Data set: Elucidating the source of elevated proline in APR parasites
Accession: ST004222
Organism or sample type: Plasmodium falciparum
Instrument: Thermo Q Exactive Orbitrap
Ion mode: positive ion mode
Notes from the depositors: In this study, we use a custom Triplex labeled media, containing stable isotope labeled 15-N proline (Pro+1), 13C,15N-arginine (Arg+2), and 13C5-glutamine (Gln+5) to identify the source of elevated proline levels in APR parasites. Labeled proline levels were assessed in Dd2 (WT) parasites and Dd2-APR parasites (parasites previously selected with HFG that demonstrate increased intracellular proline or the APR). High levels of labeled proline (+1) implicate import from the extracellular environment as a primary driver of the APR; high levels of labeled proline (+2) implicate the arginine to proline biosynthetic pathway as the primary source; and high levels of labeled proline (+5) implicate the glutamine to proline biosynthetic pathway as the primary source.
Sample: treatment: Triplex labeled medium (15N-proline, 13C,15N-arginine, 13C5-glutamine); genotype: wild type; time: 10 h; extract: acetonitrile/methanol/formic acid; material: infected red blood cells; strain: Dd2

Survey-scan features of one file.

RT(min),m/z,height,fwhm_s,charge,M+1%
12.05,216.097,1.2e5,36,-,-
12.08,214.079,1.6e5,6,-,-
12.08,100.064,1.2e5,2,-,-
12.09,214.057,1.6e5,1,-,-
12.09,100.065,1.4e5,1,-,-
12.10,100.087,1.5e5,2,-,-
12.12,214.056,1.5e5,6,1,8
12.12,214.008,1.8e5,7,-,-
12.13,77.038,4.5e5,5,-,-
12.13,100.102,1.5e5,1,-,-
12.13,214.079,1.5e5,6,-,-
12.16,124.087,3.3e5,10,-,-
12.20,142.948,3.6e5,2,-,-
12.20,100.086,1.1e5,2,-,-
12.20,214.007,1.9e5,1,-,-
12.20,100.049,1.5e5,1,-,-
12.20,214.121,1.3e5,5,-,-
12.21,142.948,3.8e5,7,-,-
12.21,214.123,1.5e5,10,-,-
12.21,214.098,1.4e5,7,-,-
12.21,214.059,1.3e5,2,1,9
12.22,142.004,1.6e5,53,-,-
12.22,214.170,1.7e5,13,-,-
12.24,141.959,1.4e5,28,-,-
12.24,198.177,1.1e5,25,-,-
12.25,77.038,4.8e5,1,-,-
12.27,100.079,1.2e5,21,-,-
12.28,198.112,1.2e5,1,-,-
12.28,124.087,3.3e5,98,-,-
12.29,84.960,3.1e5,2,-,-
12.29,214.055,1.6e5,6,-,-
12.30,216.095,1.2e5,18,-,-
12.30,214.081,1.2e5,3,-,-
12.31,216.095,1.1e5,104,-,-
12.32,90.977,1.3e5,83,-,-
12.32,214.079,1.7e5,26,-,-
12.33,214.172,1.9e5,8,-,-
12.36,77.038,5.0e5,7,-,-
12.37,214.058,1.4e5,3,-,-
12.38,100.086,1.2e5,2,-,-
